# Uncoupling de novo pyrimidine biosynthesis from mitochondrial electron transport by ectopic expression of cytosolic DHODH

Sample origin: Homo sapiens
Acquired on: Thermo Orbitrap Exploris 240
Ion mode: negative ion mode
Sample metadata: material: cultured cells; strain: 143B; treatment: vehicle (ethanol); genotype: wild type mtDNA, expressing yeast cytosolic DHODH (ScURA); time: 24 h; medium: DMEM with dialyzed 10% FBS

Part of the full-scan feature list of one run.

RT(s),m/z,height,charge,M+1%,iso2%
47,299.026,1.5e5,-,-,-
50,226.864,4.4e5,-,-,-
51,122.968,2.9e5,-,-,-
51,377.982,2.4e5,-,-,-
51,206.950,1.9e5,-,-,-
52,178.903,2.2e5,-,-,-
54,61.000,6.8e5,-,-,-
54,60.986,6.1e5,-,-,-
54,87.009,2.1e5,-,-,-
54,98.967,1.8e5,-,-,-
55,117.019,1.8e5,-,-,-
56,146.966,1.4e5,-,-,-
58,204.913,1.3e5,-,-,-
63,128.997,1.8e5,-,-,-
63,87.009,1.6e5,-,-,-
64,883.534,1.3e6,1,43,-
64,819.519,1.2e6,1,38,26
64,885.549,5.7e5,1,59,-
64,773.534,5.4e5,1,46,-
64,865.503,5.3e5,1,59,-
64,861.549,3.3e5,-,-,-
64,745.503,2.9e5,-,-,-
64,115.076,1.7e5,-,-,-
65,441.203,9.9e5,1,36,-
65,535.283,7.2e5,-,-,-
65,485.282,4.3e5,-,-,-
65,489.277,2.9e5,-,-,-
66,655.422,1.3e6,1,37,-
66,387.156,1.2e6,-,-,-
66,842.556,1.1e6,-,-,-
66,866.555,7.3e5,1,41,-
66,485.069,7.0e5,-,-,-
66,764.525,6.2e5,1,53,-
66,870.585,5.3e5,-,-,-
66,840.539,4.5e5,-,-,-
66,747.517,3.2e5,-,-,-
66,653.406,3.2e5,-,-,-
66,396.217,2.9e5,-,-,-
66,786.529,2.7e5,-,-,-
66,788.524,2.7e5,-,-,-
66,311.296,1.9e5,-,-,-
66,299.026,1.8e5,-,-,-
67,844.571,1.1e6,1,64,-
67,790.523,8.0e5,1,54,-
67,766.523,7.9e5,-,-,-
67,599.359,6.4e5,1,41,-
67,778.560,3.8e5,-,-,-
67,828.576,3.6e5,-,-,-
67,226.865,3.0e5,-,-,-
67,549.416,2.8e5,-,-,-
67,671.417,2.6e5,-,-,-
67,834.527,2.3e5,-,-,-
67,804.540,2.2e5,-,-,-
67,852.576,2.1e5,-,-,-
67,762.548,2.0e5,-,-,-
67,61.007,2.0e5,-,-,-
67,115.004,1.4e5,-,-,-
67,749.531,1.4e5,-,-,-
67,90.951,1.2e5,-,-,-
68,868.571,1.2e6,-,-,-
68,311.099,3.6e5,-,-,-
68,892.570,3.5e5,-,-,-
68,61.004,2.1e5,-,-,-
69,764.506,7.0e5,1,43,-
69,843.559,6.7e5,-,-,-
69,816.540,4.7e5,1,57,-
69,313.079,3.5e5,-,-,-
69,832.571,3.1e5,1,59,-
69,778.524,3.0e5,-,-,-
69,388.252,2.6e5,-,-,-
69,441.252,1.8e5,-,-,-
69,88.061,1.5e5,-,-,-
69,61.000,6.5e5,-,-,-
69,763.561,4.7e5,-,-,-
69,806.555,3.7e5,1,75,-
69,748.527,3.1e5,-,-,-
69,714.508,2.4e5,-,-,-
69,381.231,1.9e5,-,-,-
69,779.563,1.7e5,-,-,-
69,671.466,1.6e5,-,-,-
70,353.200,7.7e5,-,-,-
70,869.574,6.3e5,-,-,-
70,451.306,4.5e5,-,-,-
70,337.206,4.3e5,-,-,-
70,279.164,4.0e5,-,-,-
70,894.585,2.1e5,-,-,-
70,760.514,1.5e5,-,-,-
71,309.175,1.0e6,1,23,-
71,767.527,4.4e5,-,-,-
71,397.226,3.1e5,-,-,-
71,871.589,2.8e5,-,-,-
71,854.591,2.2e5,-,-,-
72,374.244,5.3e5,-,-,-
72,340.203,4.9e5,-,-,-
72,761.545,4.8e5,-,-,-
72,273.127,2.9e5,-,-,-
72,829.579,2.0e5,-,-,-
72,317.140,1.6e5,-,-,-
72,341.269,1.4e5,-,-,-
72,509.288,1.4e5,-,-,-
73,297.244,7.9e5,1,19,-
73,385.140,2.9e5,-,-,-
73,742.539,2.7e5,-,-,-
73,295.228,2.4e5,-,-,-
73,746.512,2.2e5,-,-,-
73,63.808,1.7e5,-,-,-
74,279.233,4.5e5,-,-,-
74,299.259,3.5e5,-,-,-
74,722.513,3.2e5,-,-,-
74,599.320,2.0e5,-,-,-
75,209.085,9.6e5,-,-,-
75,269.249,9.5e5,1,19,-
75,253.217,7.0e5,-,-,-
75,279.160,6.2e5,-,-,-
75,236.105,4.5e5,-,-,-
75,89.043,2.7e5,-,-,-
75,341.160,2.5e5,-,-,-
75,254.221,2.4e5,-,-,-
75,244.138,2.4e5,-,-,-
75,321.211,2.1e5,-,-,-
75,242.221,1.7e5,-,-,-
76,239.129,1.3e6,1,16,-
76,269.212,5.7e5,-,-,-
76,271.228,4.1e5,-,-,-
76,764.564,2.3e5,-,-,-
76,143.071,1.6e5,-,-,-
77,255.236,6.5e5,-,-,-
77,251.096,5.9e5,-,-,-
77,247.170,4.0e5,-,-,-
77,315.254,3.5e5,-,-,-
77,735.529,2.6e5,-,-,-
77,313.238,2.5e5,-,-,-
77,323.186,2.1e5,-,-,-
77,283.270,2.1e5,-,-,-
78,248.080,1.1e6,2,46,-
78,275.165,5.5e5,-,-,-
78,307.155,3.9e5,-,-,-
78,522.283,3.8e5,-,-,-
78,231.175,3.7e5,-,-,-
78,255.224,3.5e5,-,-,-
78,213.186,3.5e5,-,-,-
78,241.145,2.5e5,-,-,-
78,341.305,1.8e5,-,-,-
79,241.217,9.2e5,-,-,-
79,239.060,7.9e5,-,-,-
79,291.160,7.4e5,-,-,-
79,311.187,6.5e5,-,-,-
79,269.140,5.3e5,-,-,-
79,221.155,4.8e5,1,25,-
79,283.268,2.1e5,-,-,-
80,253.145,3.5e5,-,-,-
80,224.056,3.4e5,-,-,-
80,117.019,2.8e5,-,-,-
80,235.065,2.2e5,-,-,-
80,297.171,2.0e5,-,-,-
80,213.150,1.8e5,-,-,-
80,257.140,1.6e5,-,-,-
81,171.139,1.5e6,1,13,-
81,185.155,4.7e5,-,-,-
81,223.028,3.8e5,-,-,-
81,253.123,3.7e5,-,-,-
81,327.181,3.2e5,-,-,-
81,458.239,2.8e5,-,-,-
81,249.150,2.4e5,-,-,-
81,220.147,2.0e5,-,-,-
81,409.223,1.8e5,-,-,-
82,393.228,1.1e6,1,28,-
82,582.341,6.7e5,1,48,-
82,265.181,6.2e5,-,-,-
82,211.134,5.0e5,-,-,-
82,315.291,4.9e5,-,-,-
82,195.139,3.2e5,-,-,-
82,238.072,3.1e5,-,-,-
82,480.309,3.0e5,-,-,-
82,388.155,2.8e5,-,-,-
82,299.026,2.6e5,-,-,-
82,208.111,2.2e5,-,-,-
82,60.981,2.1e5,-,-,-
82,311.150,2.0e5,-,-,-
82,329.155,1.9e5,-,-,-
83,163.062,9.1e5,-,-,-
83,226.862,5.4e5,-,-,-
83,60.999,4.7e5,-,-,-
83,385.165,3.1e5,-,-,-
83,209.155,2.8e5,-,-,-
83,296.260,2.7e5,-,-,-
83,431.220,2.1e5,-,-,-
83,235.170,1.4e5,-,-,-
83,205.160,1.5e6,1,12,-
83,143.108,6.8e5,-,-,-
83,265.108,5.9e5,-,-,-
83,223.134,4.2e5,-,-,-
83,238.128,3.4e5,-,-,-
83,411.238,2.8e5,-,-,-
83,225.150,2.7e5,-,-,-
83,185.118,2.4e5,-,-,-
83,436.283,2.3e5,-,-,-
83,329.234,1.7e5,-,-,-
83,197.118,1.7e5,-,-,-
84,584.357,4.5e5,-,-,-
